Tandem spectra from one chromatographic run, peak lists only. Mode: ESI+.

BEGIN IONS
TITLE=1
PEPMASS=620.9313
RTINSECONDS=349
238.0380 38
269.1418 20
279.0655 24
283.1212 58
297.1106 52
301.1585 60
311.1143 91
315.1934 25
329.1610 69
347.0998 100
413.1024 27
441.1607 69
442.0219 23
457.0662 26
458.0649 65
459.0157 77
473.1520 35
534.1414 19
559.1447 31
584.0884 33
585.1091 83
586.1205 36
601.0173 22
601.3099 21
601.7158 34
602.1326 93
603.1143 93
604.0380 54
END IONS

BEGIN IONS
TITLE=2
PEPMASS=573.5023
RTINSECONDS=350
210.0211 2
296.0838 7
298.0806 71
299.0751 8
300.0874 2
314.1546 4
428.1490 100
429.1366 20
430.1240 2
441.0952 53
442.1492 12
443.1752 4
459.1307 5
END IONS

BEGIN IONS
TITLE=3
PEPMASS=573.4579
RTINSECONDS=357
296.0765 17
298.0770 100
299.1050 15
314.0194 4
335.0735 7
351.9972 5
411.0491 4
428.1433 63
429.1624 18
441.1473 65
442.1367 10
459.1961 7
460.1239 4
504.1468 4
508.0724 3
510.2018 5
511.0551 5
528.0269 4
533.0439 4
535.8713 4
536.1270 4
536.8071 3
537.0573 4
541.0682 3
554.0251 16
554.7369 5
555.0844 9
556.1227 12
END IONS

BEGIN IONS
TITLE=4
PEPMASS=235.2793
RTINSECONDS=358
105.0435 10
117.1191 11
119.1203 22
131.0747 25
133.1365 13
139.0479 20
141.0714 8
142.0379 8
144.0648 14
147.0836 33
151.0526 23
157.0732 35
159.1326 100
161.0897 13
165.0729 12
173.0925 24
174.0628 8
175.1104 54
176.1099 48
179.0678 16
185.0718 54
187.1165 14
189.1019 93
191.0848 82
193.1034 14
203.0518 56
207.0767 26
217.0846 34
END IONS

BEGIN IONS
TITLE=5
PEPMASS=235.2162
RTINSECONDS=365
105.0697 9
119.1133 13
121.1290 9
131.1094 16
133.0449 16
144.1010 8
147.0921 36
149.0719 8
151.1282 16
157.1285 37
159.1073 100
161.0508 22
171.1386 14
173.0722 32
175.1051 79
176.0801 29
177.0580 10
179.0909 12
185.0894 46
187.0948 33
189.0730 88
191.1191 84
193.0850 23
197.0363 18
203.0282 52
207.1229 43
215.1103 27
217.1190 38
END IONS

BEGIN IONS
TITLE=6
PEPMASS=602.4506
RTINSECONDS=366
223.1187 33
251.1027 23
255.1731 23
265.1529 18
283.0985 88
297.1046 44
301.1754 39
311.1389 32
315.1224 39
319.2127 27
329.1428 69
413.1705 19
415.1452 21
423.0877 25
427.1346 32
441.1201 89
445.1775 38
459.1247 56
472.5319 21
473.0792 45
490.0087 22
491.1624 25
565.1824 18
567.0537 30
583.0779 39
584.0918 46
584.9993 100
585.9850 22
END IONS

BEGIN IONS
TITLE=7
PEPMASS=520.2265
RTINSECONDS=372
261.0496 3
274.0823 10
292.0707 44
293.0923 8
375.1812 2
388.1328 49
389.1295 10
405.2427 4
406.1160 100
406.8979 4
407.1109 9
492.2358 2
502.1811 77
503.1816 18
END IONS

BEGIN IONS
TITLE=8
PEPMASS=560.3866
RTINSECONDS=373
239.9911 2
254.0680 4
280.0374 2
283.0959 3
285.0990 42
286.1039 5
291.1169 23
292.0679 4
293.0181 2
296.0483 4
298.0733 47
299.0621 9
314.0530 6
315.0799 3
342.0305 3
397.0827 2
410.1728 12
411.1999 3
412.1083 5
415.1566 42
416.1590 7
428.1516 100
429.1022 22
446.1375 32
447.1745 6
542.1797 4
543.1262 4
544.1948 2
END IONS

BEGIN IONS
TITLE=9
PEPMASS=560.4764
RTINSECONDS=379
283.1006 3
285.0895 64
286.1538 8
296.0138 3
298.1064 44
299.1265 3
301.0410 2
314.1873 2
415.1540 75
416.1541 16
428.1516 100
429.1417 19
446.1695 9
END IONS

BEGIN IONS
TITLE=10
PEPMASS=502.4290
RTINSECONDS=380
157.0266 2
175.0403 4
225.0778 10
238.0419 4
243.1190 6
256.1275 4
261.0658 6
273.9722 4
289.0450 9
301.9996 23
303.1126 6
352.0420 5
357.1739 31
358.0528 5
358.2354 3
369.7120 2
370.1291 100
371.1553 16
388.2029 8
416.1046 15
430.9002 2
458.2751 3
480.2722 4
484.1350 2
END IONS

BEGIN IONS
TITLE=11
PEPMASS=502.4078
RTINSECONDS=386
175.0432 3
225.0085 15
233.0410 4
238.0019 4
243.1046 5
256.0280 4
257.0999 4
261.0922 5
289.0382 5
291.1421 5
302.0615 16
357.1361 24
358.1855 4
370.1135 100
371.1610 21
372.0995 4
388.1349 21
389.1338 6
416.0683 9
454.8792 6
459.1933 4
466.0369 4
475.2004 5
478.7296 3
482.9884 7
483.2291 8
484.1473 7
485.1854 7
END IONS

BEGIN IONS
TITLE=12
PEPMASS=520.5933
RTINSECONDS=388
274.0727 5
292.0852 20
293.1335 2
361.1576 2
375.1440 2
388.1041 39
389.1362 11
405.3245 4
405.7704 5
406.1333 48
407.1302 8
457.2024 6
458.2017 2
475.2059 3
476.9871 3
485.0907 2
490.0714 2
492.1679 2
501.1520 4
501.4553 4
502.1937 100
503.1729 35
504.1570 6
END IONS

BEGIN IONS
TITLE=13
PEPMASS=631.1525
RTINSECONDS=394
283.1431 81
297.0735 37
301.1079 43
329.0948 60
393.1782 26
441.0405 78
457.1151 34
473.1883 32
508.1910 29
552.1670 27
572.2695 29
573.0811 42
584.0177 69
584.7845 30
591.0818 29
594.1134 41
594.6622 27
595.1146 95
596.0688 61
596.6487 28
596.9983 31
598.1582 37
599.3281 52
600.8757 29
611.3434 27
612.0979 76
613.1498 100
614.0875 81
END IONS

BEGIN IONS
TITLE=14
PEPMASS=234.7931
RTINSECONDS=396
117.0603 20
131.0713 44
133.1112 17
147.0993 37
149.0757 13
153.1359 17
157.0818 60
159.1063 100
161.0760 37
165.0794 21
171.0251 15
173.1143 47
174.1999 11
175.0884 72
176.1391 57
185.0224 30
185.1716 12
187.1136 47
189.1032 94
190.1351 12
191.0682 89
193.1316 17
197.1511 16
199.0669 12
203.0595 100
207.1138 14
215.1330 40
217.0430 35
END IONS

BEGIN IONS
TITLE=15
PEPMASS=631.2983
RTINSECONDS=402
223.1288 23
251.1262 38
269.1398 38
279.0643 20
283.1538 84
284.1428 20
297.1266 72
301.1526 36
311.1205 74
312.1619 16
315.1119 32
329.1237 100
333.1220 17
347.0865 32
441.0953 88
442.1841 22
451.1217 45
452.1948 16
459.1302 35
469.1313 23
473.1414 52
491.0921 28
492.1730 16
595.0990 76
596.0798 23
612.5396 20
613.0821 92
614.0395 23
END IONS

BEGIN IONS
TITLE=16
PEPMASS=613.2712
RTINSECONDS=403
223.1057 39
241.1850 14
251.0650 41
269.1308 33
270.0442 10
279.0893 29
283.1528 84
287.0750 13
297.1172 57
298.1466 13
301.1297 28
311.1013 59
312.1835 18
315.1097 30
329.1278 78
330.0797 11
347.1459 17
359.0918 9
413.1453 19
441.1277 100
442.1186 25
451.1080 22
459.1424 38
473.1193 26
474.0663 10
491.1262 18
595.0985 75
596.0907 19
END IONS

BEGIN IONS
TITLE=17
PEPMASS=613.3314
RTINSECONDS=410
252.0762 10
269.2392 16
280.9299 11
281.9592 10
283.1532 19
297.0914 19
311.0652 22
329.1019 18
333.1433 10
379.1322 12
385.0678 19
441.1424 50
451.1736 13
458.9962 10
465.0714 20
468.2654 19
469.2017 17
505.1962 12
553.1743 14
567.0608 11
568.1377 18
569.1375 14
579.2279 10
594.1702 100
594.3606 10
595.1226 69
596.1935 35
597.1106 57
END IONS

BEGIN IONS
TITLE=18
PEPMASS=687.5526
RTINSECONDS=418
210.0291 2
267.1224 7
280.1002 9
397.1915 5
410.1508 9
411.1815 3
412.1600 100
413.1737 19
414.1970 3
423.1819 5
424.1679 3
425.1457 4
428.1561 4
542.1952 76
543.1866 24
544.1781 2
555.1942 60
556.1882 17
557.1408 3
573.2018 6
574.2075 3
END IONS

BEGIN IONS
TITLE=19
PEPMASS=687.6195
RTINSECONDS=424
267.0306 3
280.0760 13
397.1803 6
400.3256 2
410.1654 16
411.1168 3
412.1273 56
413.1388 12
414.2818 2
423.2021 4
425.1629 64
426.1821 13
427.9404 3
441.0233 4
457.0998 3
542.1812 78
543.1937 22
555.1658 100
556.1780 27
557.2076 4
573.2196 10
603.1161 2
638.9958 2
669.2297 3
669.9001 2
END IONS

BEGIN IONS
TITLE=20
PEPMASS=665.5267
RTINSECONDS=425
401.1388 3
502.1907 6
503.1981 4
515.2092 36
516.2058 17
533.1974 13
534.1267 4
534.2983 2
647.2413 100
648.2297 16
END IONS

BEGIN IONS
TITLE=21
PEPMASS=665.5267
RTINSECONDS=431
401.1932 10
402.1732 4
419.1389 5
502.2159 10
515.1945 93
516.2109 27
533.1644 49
534.1793 11
619.2883 2
646.6259 4
647.2005 100
648.1682 20
END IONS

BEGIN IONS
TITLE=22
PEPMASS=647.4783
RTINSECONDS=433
274.0917 3
277.0297 2
388.1716 6
401.1469 11
402.1945 4
419.1792 8
420.1963 3
422.0938 3
502.2275 10
510.3343 2
515.1796 100
516.1927 28
533.1866 19
534.1108 3
609.9500 3
612.1485 3
619.2572 7
620.2811 2
628.1451 5
628.8638 4
629.1736 4
630.2120 4
631.0746 6
END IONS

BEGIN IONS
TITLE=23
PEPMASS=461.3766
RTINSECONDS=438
213.1550 19
249.1684 26
251.1283 22
253.1406 20
267.1600 35
269.1534 61
271.1784 22
285.1273 83
295.1723 24
297.1569 33
299.0903 18
309.2423 47
313.1573 38
315.2286 24
319.1315 21
327.1755 58
331.1308 24
337.1591 42
345.2545 24
353.1931 20
355.1643 38
391.2291 31
407.3222 20
425.2652 33
441.2106 31
442.2260 30
443.2690 100
444.2563 32
END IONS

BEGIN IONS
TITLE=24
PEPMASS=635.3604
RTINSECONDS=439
274.0878 7
398.2774 6
438.0623 5
445.0985 7
446.9872 7
460.0985 7
467.1159 6
483.0218 6
499.0843 66
500.0321 16
502.1624 6
520.1105 6
529.0750 6
547.0365 8
562.3566 9
572.1390 5
575.0456 100
576.0333 41
576.9919 9
577.1417 7
598.2169 6
607.0271 20
607.9717 6
616.0419 29
617.0808 13
617.2866 7
618.2233 6
626.6155 6
END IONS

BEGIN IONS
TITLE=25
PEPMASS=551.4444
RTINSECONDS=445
427.0975 7
431.0894 60
432.0364 18
441.0654 13
443.0354 20
445.0607 24
446.1077 19
459.0673 53
460.0628 20
469.1251 10
473.1078 28
475.1051 18
476.1070 11
483.0608 12
485.1022 6
486.0591 12
487.0636 11
491.0595 18
501.0794 100
502.1485 33
515.0668 18
516.0999 9
518.0494 11
519.1040 100
520.0844 27
533.0989 45
534.0231 9
535.0898 14
END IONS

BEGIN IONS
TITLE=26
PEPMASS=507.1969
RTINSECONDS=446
179.9374 19
200.9391 23
236.0382 100
237.0791 24
252.8657 18
254.9942 17
258.9914 15
280.0164 20
298.1525 15
299.1139 31
299.9458 13
314.8969 13
317.0629 33
319.9680 15
381.0385 15
391.0962 14
392.1226 16
407.1679 47
433.0469 48
434.0572 21
446.0227 17
448.1194 24
463.3020 15
488.1990 57
488.3383 16
489.2646 58
490.0906 19
491.1525 17
END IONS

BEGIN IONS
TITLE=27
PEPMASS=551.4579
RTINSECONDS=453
431.0771 68
432.0535 20
441.0932 19
445.0664 32
446.1343 12
459.0545 64
460.0964 13
469.1489 11
470.1160 9
473.0959 36
474.0901 11
475.1014 25
476.0876 10
483.0620 9
486.0533 13
487.0730 16
491.0387 15
501.0738 100
502.0801 25
515.1003 20
518.0920 16
519.0546 99
520.0513 37
523.2439 9
532.1506 15
533.0922 58
534.0983 20
535.0813 17
END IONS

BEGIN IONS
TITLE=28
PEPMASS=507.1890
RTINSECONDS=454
346.1142 40
357.1180 34
391.0031 35
394.2052 45
397.8840 32
405.1016 34
407.0679 29
410.0171 33
415.0642 28
443.1827 45
445.0421 85
447.1079 90
448.1029 31
449.1598 28
462.0386 48
462.9673 56
463.2721 34
470.1476 36
472.2185 33
472.9323 50
473.2497 48
481.2352 29
488.0844 97
489.0153 100
489.2553 36
490.1045 64
490.9582 68
498.2592 79
END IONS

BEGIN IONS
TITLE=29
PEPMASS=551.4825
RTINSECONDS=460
431.0462 69
432.0846 25
441.1228 15
442.9973 8
445.1455 36
446.1057 9
459.0719 49
460.0977 18
461.0995 9
469.0302 22
470.0421 7
473.1082 40
474.1011 5
475.0585 16
476.0818 8
483.0978 8
485.0895 6
486.0790 10
487.0184 8
491.0550 12
501.0951 87
502.0660 26
503.0909 7
515.0939 20
519.0924 100
520.1093 41
533.1060 36
534.0456 10
END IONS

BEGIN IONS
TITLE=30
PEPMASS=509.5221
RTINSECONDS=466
219.1892 3
235.0489 4
247.0862 5
283.1386 5
301.1624 6
311.0728 7
312.0422 3
317.0916 8
346.1544 31
347.1680 6
362.1092 18
363.1543 4
365.1195 8
366.1424 4
409.4274 3
410.1263 91
411.1566 27
438.1301 5
464.1993 21
465.2184 8
480.2843 5
481.1922 100
481.7896 2
482.2207 33
483.1554 3
END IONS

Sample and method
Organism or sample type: Fungi
Mass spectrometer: amaZon X
Preparation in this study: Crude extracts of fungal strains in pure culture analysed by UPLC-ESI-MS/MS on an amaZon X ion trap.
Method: UPLC-ESI-MS/MS, amaZon X
Material: crude extract of pure fungal culture
Setting: root endosphere isolate
Project: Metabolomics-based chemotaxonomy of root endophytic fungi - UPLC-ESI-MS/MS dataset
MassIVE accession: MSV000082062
